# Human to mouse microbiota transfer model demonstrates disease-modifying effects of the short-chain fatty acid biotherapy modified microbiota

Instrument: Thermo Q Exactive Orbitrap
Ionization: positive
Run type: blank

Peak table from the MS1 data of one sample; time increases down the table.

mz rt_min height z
171.1019 4.65 2.7e5 -
159.1020 4.65 2.4e5 -
246.1703 4.65 2.3e5 -
227.1392 4.65 2.2e5 -
187.0971 4.65 2.2e5 -
155.0707 4.65 2.1e5 -
210.1856 4.65 1.9e5 -
124.0873 4.65 1.9e5 -
224.0915 4.65 1.7e5 -
221.1177 4.65 1.7e5 -
220.1548 4.65 1.6e5 -
221.1395 4.65 1.2e5 -
149.1328 4.65 1.1e5 -
113.0600 4.65 1.1e5 -
253.9236 4.65 1.1e5 -
211.1082 4.65 1.0e5 -
169.0864 4.67 3.2e5 -
141.0913 4.67 3.1e5 -
202.1445 4.67 3.1e5 -
257.1002 4.67 3.1e5 -
266.1847 4.67 3.0e5 -
251.1496 4.67 2.9e5 -
371.2661 4.67 2.7e5 -
243.1981 4.67 2.5e5 -
201.1128 4.67 2.4e5 -
199.0971 4.67 2.3e5 -
139.0950 4.67 2.1e5 -
111.0443 4.67 1.9e5 -
164.1075 4.67 1.8e5 -
179.1288 4.67 1.6e5 -
142.0503 4.67 1.6e5 -
230.1026 4.67 1.5e5 -
182.1546 4.67 1.4e5 -
186.1131 4.67 1.4e5 -
127.0757 4.67 1.3e5 -
279.2320 4.67 1.3e5 -
142.1230 4.68 4.6e5 -
142.0867 4.68 3.5e5 -
212.1287 4.68 2.2e5 -
180.1025 4.68 2.1e5 -
100.1123 4.68 1.9e5 -
154.1229 4.68 1.7e5 -
152.0710 4.68 1.5e5 -
226.1077 4.68 1.4e5 -
144.1023 4.68 1.4e5 -
198.1133 4.68 1.4e5 -
214.1296 4.68 1.4e5 -
193.0957 4.70 2.7e5 -
114.0552 4.70 1.7e5 -
150.0553 4.70 1.2e5 -
314.2697 4.70 1.1e5 -
200.1288 4.71 1.2e5 -
163.1121 4.73 1.7e5 -
168.0659 4.73 1.6e5 -
129.1025 4.73 1.3e5 -
463.1485 4.73 1.2e5 -
394.1896 4.74 1.9e5 -
297.2426 4.74 1.4e5 -
258.2067 4.74 1.2e5 -
145.1339 4.76 1.8e5 -
373.2832 4.76 1.6e5 -
212.1168 4.76 1.6e5 -
681.4824 4.76 1.3e5 -
117.0549 4.76 1.2e5 -
158.1651 4.78 1.4e5 -
127.0869 4.78 1.3e5 -
290.8848 4.78 1.3e5 -
262.1437 4.78 1.1e5 -
327.0087 4.78 1.1e5 -
694.8482 4.79 1.2e5 -
188.0922 4.79 9.4e4 -
319.1403 4.81 2.0e5 -
610.8666 4.81 1.4e5 -
176.0925 4.81 1.1e5 -
570.8490 4.81 1.0e5 -
274.9366 4.81 9.6e4 -
254.1027 4.82 2.0e5 -
217.1804 4.82 1.1e5 -
125.0712 4.82 1.1e5 -
120.9725 4.82 9.9e4 -
358.9187 4.84 1.4e5 -
292.8768 4.84 1.3e5 -
170.1292 4.84 1.3e5 -
167.1435 4.84 1.2e5 -
149.1331 4.84 1.0e5 -
183.1749 4.84 9.4e4 -
227.0863 4.85 2.0e5 -
233.9154 4.85 1.5e5 -
401.2476 4.85 1.3e5 -
228.2327 4.85 1.2e5 -
279.0938 4.85 1.1e5 -
234.1858 4.87 1.6e5 -
493.2822 4.87 1.2e5 -
204.1601 4.87 1.2e5 -
138.0553 4.87 9.6e4 -
158.1474 4.87 9.1e4 -
134.0815 4.89 1.2e5 -
140.0709 4.89 9.9e4 -
220.1337 4.90 1.2e5 -
268.1910 4.90 1.1e5 -
195.1021 4.92 2.9e5 -
201.1966 4.92 1.4e5 -
253.9243 4.92 1.3e5 -
117.1025 4.92 1.1e5 -
158.0974 4.92 1.0e5 -
303.1458 4.92 9.3e4 -
279.2322 4.92 9.0e4 -
153.1025 4.93 1.2e5 -
424.8657 4.93 1.1e5 -
246.1705 4.95 1.4e5 -
224.1636 4.95 1.4e5 -
392.2882 4.95 1.2e5 -
173.1179 4.97 2.3e5 -
240.1432 4.97 2.0e5 -
145.9858 4.97 1.6e5 -
199.1799 4.97 1.3e5 -
122.0066 4.97 1.2e5 -
115.0756 4.97 1.1e5 -
202.1079 4.97 1.0e5 -
229.1542 4.97 1.0e5 -
362.0236 4.97 9.8e4 -
150.0917 4.97 9.6e4 -
166.9756 4.97 9.0e4 -
266.1843 4.98 2.9e5 -
177.1279 4.98 2.5e5 -
207.1799 4.98 2.1e5 -
475.3265 4.98 1.9e5 -
463.3528 4.98 1.8e5 -
90.0915 4.98 1.8e5 -
227.6775 4.98 1.8e5 -
190.1443 4.98 1.7e5 -
238.1431 4.98 1.4e5 -
126.0917 4.98 1.3e5 -
187.1339 4.98 1.1e5 -
127.0758 4.98 1.1e5 -
152.1072 4.98 1.1e5 -
150.1211 4.98 1.0e5 -
171.1384 4.98 9.6e4 -
373.2829 5.00 3.7e5 -
471.3753 5.00 3.1e5 -
253.1552 5.00 2.5e5 -
243.1978 5.00 2.4e5 -
305.1611 5.00 1.9e5 -
232.1548 5.00 1.8e5 -
128.1073 5.00 1.8e5 -
261.1216 5.00 1.7e5 -
187.0971 5.00 1.6e5 -
210.1495 5.00 1.6e5 -
242.1868 5.00 1.5e5 -
198.0768 5.00 1.4e5 -
225.1111 5.00 1.4e5 -
137.0964 5.00 1.3e5 -
188.1651 5.00 1.3e5 -
253.1293 5.00 1.1e5 -
131.0858 5.00 1.0e5 -
230.1863 5.00 1.0e5 -
139.0757 5.00 9.9e4 -
172.0975 5.01 2.7e5 -
184.1337 5.01 2.3e5 -
93.3074 5.01 2.2e5 -
159.1021 5.01 2.1e5 -
210.1125 5.01 1.8e5 -
182.1545 5.01 1.8e5 -
95.0857 5.01 1.4e5 -
154.1231 5.01 1.3e5 -
111.0807 5.01 9.8e4 -
139.1121 5.03 2.4e5 -
236.0737 5.03 1.7e5 -
223.1549 5.03 1.7e5 -
168.1107 5.03 1.4e5 -
240.1233 5.03 1.3e5 -
132.9650 5.03 1.3e5 -
410.3384 5.03 1.3e5 -
245.1862 5.03 1.2e5 -
296.0520 5.03 1.2e5 -
186.1132 5.03 1.1e5 -
202.1810 5.03 1.1e5 -
158.0817 5.04 3.4e5 -
156.1024 5.04 3.2e5 -
274.1406 5.04 3.0e5 -
158.1181 5.04 2.6e5 -
96.9575 5.04 1.9e5 -
195.0660 5.04 1.8e5 -
157.0861 5.04 1.6e5 -
226.9371 5.04 1.5e5 -
112.1204 5.04 1.4e5 -
213.1238 5.04 1.3e5 -
212.0335 5.04 1.2e5 -
179.1287 5.04 1.1e5 -
143.0707 5.04 1.1e5 -
193.1232 5.04 1.0e5 -
149.0176 5.04 1.0e5 -
192.1246 5.04 9.8e4 -
373.1841 5.06 3.8e5 -
116.1072 5.06 3.7e5 -
373.1942 5.06 3.0e5 -
207.1390 5.06 2.1e5 -
254.1866 5.06 2.0e5 -
202.0695 5.06 1.7e5 -
308.5689 5.06 1.7e5 3
697.5233 5.06 1.6e5 -
334.8664 5.06 1.5e5 -
148.0396 5.06 1.5e5 -
202.1192 5.06 1.3e5 -
120.9726 5.06 1.2e5 -
261.1322 5.06 1.2e5 -
200.0925 5.06 1.2e5 -
121.0400 5.06 1.2e5 -
86.0602 5.06 1.1e5 -
352.8762 5.06 9.9e4 -
174.1494 5.08 3.4e5 -
160.0974 5.08 3.0e5 -
389.8125 5.08 3.0e5 2
144.0659 5.08 2.6e5 -
162.1241 5.08 2.5e5 -
297.1449 5.08 2.2e5 -
130.0502 5.08 2.0e5 -
209.1396 5.08 2.0e5 -
259.1662 5.08 1.7e5 -
161.0714 5.08 1.6e5 -
235.1184 5.08 1.2e5 -
188.0923 5.08 1.2e5 -
193.0722 5.08 1.0e5 -
204.1238 5.09 2.7e5 -
184.0611 5.09 2.3e5 -
373.3114 5.09 2.1e5 -
222.1126 5.09 1.9e5 -
271.0932 5.09 1.9e5 -
292.9087 5.09 1.8e5 -
188.1035 5.09 1.5e5 -
134.0815 5.09 1.4e5 -
182.1029 5.09 1.2e5 -
206.1031 5.09 1.2e5 -
138.0553 5.09 1.2e5 -
117.0661 5.09 9.8e4 -
175.1195 5.11 3.5e5 -
154.0867 5.11 2.4e5 -
235.0811 5.11 1.8e5 -
158.1653 5.11 1.8e5 -
158.0924 5.11 1.8e5 -
114.0665 5.11 1.7e5 -
224.1133 5.11 1.4e5 -
440.8308 5.11 1.4e5 -
354.1818 5.11 1.2e5 -
164.0923 5.11 1.2e5 -
462.1480 5.11 1.1e5 -
231.1344 5.11 9.5e4 -
131.0859 5.11 8.8e4 -
224.1289 5.12 4.5e5 -
122.0683 5.12 4.3e5 -
348.7734 5.12 4.1e5 -
146.1179 5.12 3.8e5 -
166.0506 5.12 3.1e5 -
156.0768 5.12 2.7e5 -
130.9668 5.12 2.4e5 -
186.9447 5.12 2.4e5 -
145.0974 5.12 1.8e5 -
209.1026 5.12 1.6e5 -
160.1084 5.12 1.4e5 -
154.0979 5.12 1.4e5 -
252.1093 5.12 1.4e5 -
288.0937 5.12 1.4e5 -
100.0395 5.12 1.4e5 -
226.1299 5.12 1.4e5 -
161.0918 5.12 1.3e5 -
130.1230 5.12 1.0e5 -
187.1082 5.12 1.0e5 -
232.1298 5.12 1.0e5 -
316.2851 5.12 8.9e4 -
117.0912 5.14 3.2e5 -
164.0672 5.14 1.8e5 -
220.1550 5.14 1.2e5 -
172.1531 5.14 9.0e4 -
309.1579 5.16 1.2e5 -
203.1085 5.16 1.2e5 -
212.0619 5.16 1.0e5 -
95.0605 5.17 2.4e5 -
166.0890 5.17 2.1e5 -
148.0972 5.17 2.0e5 -
228.0873 5.17 1.3e5 -
198.1242 5.17 1.1e5 -
114.0992 5.19 1.1e5 -
125.0382 5.19 1.1e5 -
125.1076 5.19 8.6e4 -
308.8862 5.20 2.2e5 -
212.0682 5.20 1.3e5 -
129.0661 5.20 9.4e4 -
114.0812 5.23 1.1e5 -
176.0922 5.23 1.1e5 -
546.7956 5.23 1.0e5 -
160.1336 5.23 9.1e4 -
129.9573 5.25 1.1e5 -
449.1929 5.25 8.8e4 -
319.8960 5.27 8.6e4 -
157.0976 5.28 9.5e4 -
168.0772 5.30 9.7e4 -
106.0865 5.32 8.7e4 -
198.1132 5.33 9.7e4 -
480.8222 5.33 9.0e4 -
431.1821 5.35 8.9e4 -
161.0919 5.36 1.2e5 -
373.1846 5.36 1.1e5 -
113.0905 5.36 1.1e5 -
648.8185 5.36 8.9e4 -
139.0506 5.38 3.1e5 -
132.0659 5.38 1.5e5 -
294.2190 5.39 2.0e5 -
324.1712 5.39 1.0e5 -
140.0709 5.39 1.0e5 -
182.1659 5.39 9.7e4 -
131.1070 5.39 8.8e4 -
156.1500 5.41 3.0e5 -
184.1452 5.41 1.5e5 -
272.1976 5.41 1.1e5 -
183.1387 5.41 9.2e4 -
212.0745 5.43 2.4e5 -
214.1007 5.43 2.3e5 -
212.1123 5.43 1.8e5 -
239.1066 5.43 1.5e5 -
114.0828 5.43 1.1e5 -
293.1615 5.43 1.1e5 -
297.2430 5.43 9.6e4 -
231.1345 5.43 9.6e4 -
206.1030 5.43 8.8e4 -
206.1658 5.43 8.8e4 -
117.1025 5.44 1.5e5 -
137.0462 5.44 1.1e5 -
230.1868 5.44 1.0e5 -
180.0449 5.44 9.1e4 -
236.1758 5.46 2.6e5 -
374.8580 5.46 2.2e5 -
137.9842 5.48 1.7e5 -
114.1018 5.48 1.1e5 -
212.1169 5.49 2.4e5 -
142.1173 5.51 2.2e5 -
89.0711 5.51 2.1e5 -
509.2771 5.51 1.0e5 -
499.3287 5.52 1.6e5 -
269.1290 5.54 9.1e4 -
472.3583 5.54 9.1e4 -
616.4077 5.56 3.0e5 -
212.0789 5.56 1.6e5 -
552.8119 5.56 9.1e4 -
186.0753 5.57 2.0e5 -
188.1764 5.57 1.7e5 -
202.1304 5.57 1.2e5 -
306.1679 5.57 1.1e5 -
337.2239 5.57 9.6e4 -
356.8562 5.57 9.5e4 -
128.9502 5.59 1.4e5 -
166.0894 5.62 2.3e5 -
295.1773 5.64 1.1e5 -
493.2820 5.64 1.1e5 -
617.4068 5.64 9.8e4 -
122.5475 5.64 9.2e4 -
471.3538 5.65 2.6e5 -
138.1156 5.65 1.9e5 -
136.0760 5.65 9.0e4 -
272.1131 5.65 8.6e4 -
116.0167 5.70 1.7e5 -
173.1038 5.70 1.4e5 -
256.0595 5.70 1.2e5 -
205.1018 5.70 9.1e4 -
114.0995 5.75 1.0e5 -
114.0836 5.76 1.1e5 -
212.0789 5.78 1.3e5 -
128.9502 5.80 1.7e5 -
263.0821 5.84 2.6e5 -
228.2691 6.10 2.9e5 1
256.1763 6.17 3.9e5 -
276.2273 6.19 1.1e5 -
632.8487 6.23 2.2e5 -
402.8834 6.27 3.0e5 -
128.9502 6.28 1.8e5 -
166.0866 6.28 1.2e5 -
114.0821 6.28 9.3e4 -
380.8753 6.30 3.5e5 -
117.0912 6.30 2.8e5 -
464.8837 6.30 2.2e5 -
117.1025 6.30 1.6e5 -
694.8489 6.30 1.4e5 -
800.8132 6.30 1.3e5 -
212.1290 6.30 9.5e4 -
486.8685 6.31 1.8e5 -
716.8306 6.31 1.7e5 1
570.8486 6.31 1.5e5 -
274.9358 6.31 1.2e5 -
778.8317 6.31 8.7e4 -
124.0760 6.33 3.3e5 -
243.1861 6.33 9.9e4 -
526.8846 6.35 3.3e5 -
229.1828 6.35 2.9e5 -
212.9365 6.35 1.6e5 -
129.1026 6.36 1.5e5 -
208.9392 6.36 9.0e4 -
200.1147 6.38 2.8e5 -
446.8468 6.38 2.3e5 -
252.9289 6.40 2.5e5 -
654.8303 6.44 1.1e5 -
610.8663 6.46 1.4e5 -
